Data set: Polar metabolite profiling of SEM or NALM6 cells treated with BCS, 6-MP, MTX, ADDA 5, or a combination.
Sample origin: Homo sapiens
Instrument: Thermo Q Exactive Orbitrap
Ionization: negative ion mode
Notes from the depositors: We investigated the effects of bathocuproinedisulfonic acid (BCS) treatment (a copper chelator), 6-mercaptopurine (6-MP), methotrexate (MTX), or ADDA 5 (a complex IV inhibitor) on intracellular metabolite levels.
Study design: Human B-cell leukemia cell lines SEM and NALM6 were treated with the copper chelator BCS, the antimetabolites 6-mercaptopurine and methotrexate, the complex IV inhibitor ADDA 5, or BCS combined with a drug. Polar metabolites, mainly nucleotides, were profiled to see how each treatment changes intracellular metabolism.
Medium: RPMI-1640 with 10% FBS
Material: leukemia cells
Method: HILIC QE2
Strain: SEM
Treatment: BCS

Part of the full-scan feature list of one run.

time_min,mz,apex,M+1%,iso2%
10.83,365.018,1.3e5,-,-
10.84,243.063,7.9e5,12,-
10.84,453.089,2.8e5,23,-
10.84,476.048,2.1e5,-,-
10.84,121.042,2.0e5,-,-
10.84,360.026,1.8e5,-,-
10.84,242.055,1.7e5,-,-
10.84,332.031,1.6e5,-,-
10.86,445.053,1.9e5,16,-
10.86,345.058,9.5e5,12,-
10.86,78.959,5.8e5,-,-
10.86,348.026,3.6e5,-,-
10.86,193.036,1.9e5,-,-
10.86,392.028,1.9e5,-,-
10.86,116.984,1.8e5,-,-
10.86,179.049,1.5e5,-,-
10.89,273.073,1.9e6,12,-
10.89,192.052,1.6e6,7,-
10.89,465.089,1.5e6,16,5
10.89,100.040,5.7e5,-,-
10.89,168.992,5.1e5,-,-
10.89,356.063,3.3e5,-,-
10.89,350.073,3.1e5,-,-
10.89,236.042,2.9e5,-,-
10.89,213.052,2.2e5,-,-
10.89,139.053,1.4e5,-,-
10.91,364.992,8.9e5,-,-
10.91,276.988,2.7e5,-,-
10.91,260.993,2.6e5,-,-
10.91,602.988,2.4e5,-,-
10.91,229.987,1.7e5,-,-
10.91,365.037,5.5e5,15,14
10.91,76.970,3.6e5,-,-
10.91,134.047,2.4e5,-,-
10.91,322.078,2.4e5,-,-
10.91,174.014,2.1e5,-,-
10.91,359.007,1.9e5,-,-
10.91,183.042,1.3e5,-,-
10.94,170.995,8.2e5,-,-
10.94,88.988,4.9e5,-,-
10.94,338.073,4.3e5,-,-
10.94,206.031,1.8e5,-,-
10.94,156.014,1.8e5,-,-
10.94,174.042,1.3e5,-,-
10.96,321.047,8.3e5,-,-
10.96,452.050,2.1e5,-,-
10.96,257.042,1.5e5,-,-
10.96,389.017,3.5e5,15,-
10.96,237.026,2.1e5,-,-
10.96,146.011,2.1e5,-,-
10.96,247.046,1.7e5,-,-
10.96,361.041,1.5e5,-,-
10.98,289.033,1.1e6,-,-
10.98,266.088,5.5e5,10,-
10.99,74.025,2.6e5,-,-
10.99,118.016,2.5e5,-,-
10.99,149.010,2.2e5,-,-
10.99,201.053,1.9e5,-,-
11.01,537.054,1.4e5,14,-
11.01,306.084,1.6e5,-,-
11.01,305.063,1.2e5,-,-
11.03,497.056,2.2e5,18,-
11.04,86.025,2.4e5,-,-
11.04,93.035,1.5e5,-,-
11.04,424.054,1.4e5,-,-
11.06,333.047,1.4e5,-,-
11.06,437.019,1.4e6,16,-
11.06,365.084,1.4e6,18,-
11.06,185.113,2.1e5,-,-
11.06,535.038,1.8e5,-,-
11.06,308.051,1.7e5,-,-
11.06,311.062,1.4e5,-,-
11.06,108.005,1.3e5,-,-
11.08,379.033,1.1e6,-,-
11.08,423.252,1.9e5,-,-
11.09,135.072,1.3e6,-,-
11.09,134.991,6.7e5,-,-
11.09,282.020,6.0e5,-,-
11.09,273.025,3.5e5,-,-
11.09,208.047,3.0e5,-,-
11.09,574.091,2.0e5,-,-
11.09,207.093,1.7e5,-,-
11.09,452.983,1.4e5,-,-
11.09,261.025,1.4e5,-,-
11.09,244.962,1.3e5,-,-
11.11,422.999,3.2e5,-,-
11.11,117.021,1.7e6,-,-
11.11,88.988,1.3e6,-,-
11.11,392.904,1.1e6,-,-
11.11,307.048,1.1e6,-,-
11.11,72.993,6.6e5,-,-
11.11,332.063,6.1e5,-,-
11.11,157.013,5.6e5,-,-
11.11,516.974,3.0e5,52,-
11.11,367.988,2.9e5,-,-
11.11,306.052,2.8e5,-,-
11.11,278.057,2.2e5,-,-
11.11,158.926,1.8e5,-,-
11.11,744.086,1.8e5,-,-
11.11,200.999,1.6e5,-,-
11.11,447.992,1.5e5,-,-
11.11,563.936,1.3e5,-,-
11.11,509.945,1.3e5,-,-
11.13,279.053,9.0e5,-,-
11.13,264.474,7.8e5,-,-
11.14,438.983,1.6e6,16,-
11.14,534.970,6.7e5,23,-
11.14,307.067,2.9e5,-,-
11.14,422.794,2.4e5,-,-
11.14,281.464,2.4e5,54,-
11.14,331.494,1.7e5,53,-
11.14,833.961,1.6e5,-,-
11.14,944.009,1.5e5,-,-
11.14,260.860,1.4e5,-,-
11.14,573.107,1.3e5,-,-
11.14,81.778,1.2e5,-,-
11.15,647.006,9.9e5,33,-
11.15,394.901,1.6e5,-,-
11.15,380.036,1.3e5,-,-
11.16,415.037,1.6e6,16,-
11.16,529.956,9.6e5,-,-
11.16,78.959,7.2e5,-,-
11.16,71.014,5.1e5,-,-
11.16,393.906,2.4e5,-,-
11.16,105.758,2.0e5,-,-
11.16,227.202,1.4e5,-,-
11.16,161.027,1.3e5,-,-
11.18,528.960,1.6e6,-,-
11.18,545.968,3.5e5,44,-
11.18,134.049,1.6e6,15,-
11.18,367.487,8.0e5,14,-
11.18,422.993,6.1e5,-,-
11.18,304.982,5.4e5,-,-
11.18,378.037,3.9e5,-,-
11.18,135.040,3.8e5,-,-
11.18,135.042,3.0e5,-,-
11.18,135.016,2.9e5,-,-
11.18,582.077,2.5e5,32,-
11.18,423.253,2.3e5,-,-
11.18,587.980,2.2e5,-,-
11.18,437.006,1.9e5,-,-
11.18,96.977,1.7e5,-,-
11.18,649.009,1.6e5,-,-
11.18,207.095,1.6e5,-,-
11.18,505.950,1.5e5,-,-
11.18,228.984,1.3e5,-,-
11.18,304.996,1.2e5,-,-
11.21,281.051,2.2e5,-,-
11.21,530.960,1.5e5,-,-
11.23,402.996,8.5e5,14,-
11.23,266.052,2.6e5,-,-
11.23,289.115,1.5e5,-,-
11.23,129.094,1.4e5,-,-
11.25,346.056,1.8e5,-,-
11.26,319.044,6.1e5,12,-
11.26,303.036,2.9e5,-,-
11.26,135.043,2.2e5,-,-
11.26,458.040,2.1e5,-,-
11.26,116.037,1.7e5,-,-
11.26,527.066,1.7e5,-,-
11.26,422.985,1.6e5,-,-
11.26,171.008,1.6e5,-,-
11.26,176.021,1.6e5,-,-
11.26,262.057,1.4e5,-,-
11.28,135.026,1.3e6,-,-
11.28,99.009,5.3e5,-,-
11.28,104.036,3.2e5,-,-
11.28,362.052,2.2e5,-,-
11.28,380.064,2.2e5,-,-
11.28,177.030,1.3e5,-,-
11.31,334.042,3.6e5,-,-
11.31,308.980,1.8e5,-,-
11.31,190.037,1.3e5,-,-
11.33,379.089,1.4e5,27,-
11.33,368.009,1.3e6,16,7
11.33,291.083,3.5e5,14,-
11.33,536.069,1.3e5,-,-
11.33,115.042,1.3e5,-,-
11.36,228.997,7.3e5,9,-
11.36,134.989,5.7e5,-,-
11.36,363.038,4.3e5,18,-
11.36,114.021,3.9e5,-,-
11.36,309.047,3.0e5,-,-
11.36,704.005,2.0e5,-,-
11.36,154.014,2.0e5,-,-
11.36,135.041,1.9e5,-,-
11.36,362.085,1.7e5,-,-
11.36,445.062,1.6e5,-,-
11.36,576.032,1.5e5,30,-
11.36,259.022,1.3e5,-,-
11.37,333.057,1.7e5,-,-
11.38,96.970,1.0e6,-,-
11.38,357.970,8.8e5,-,-
11.38,241.012,7.7e5,9,-
11.38,88.040,6.9e5,-,-
11.38,158.011,6.2e5,-,-
11.38,99.009,5.5e5,-,-
11.38,317.015,3.0e5,-,-
11.38,157.027,2.6e5,-,-
11.38,352.041,1.7e5,-,-
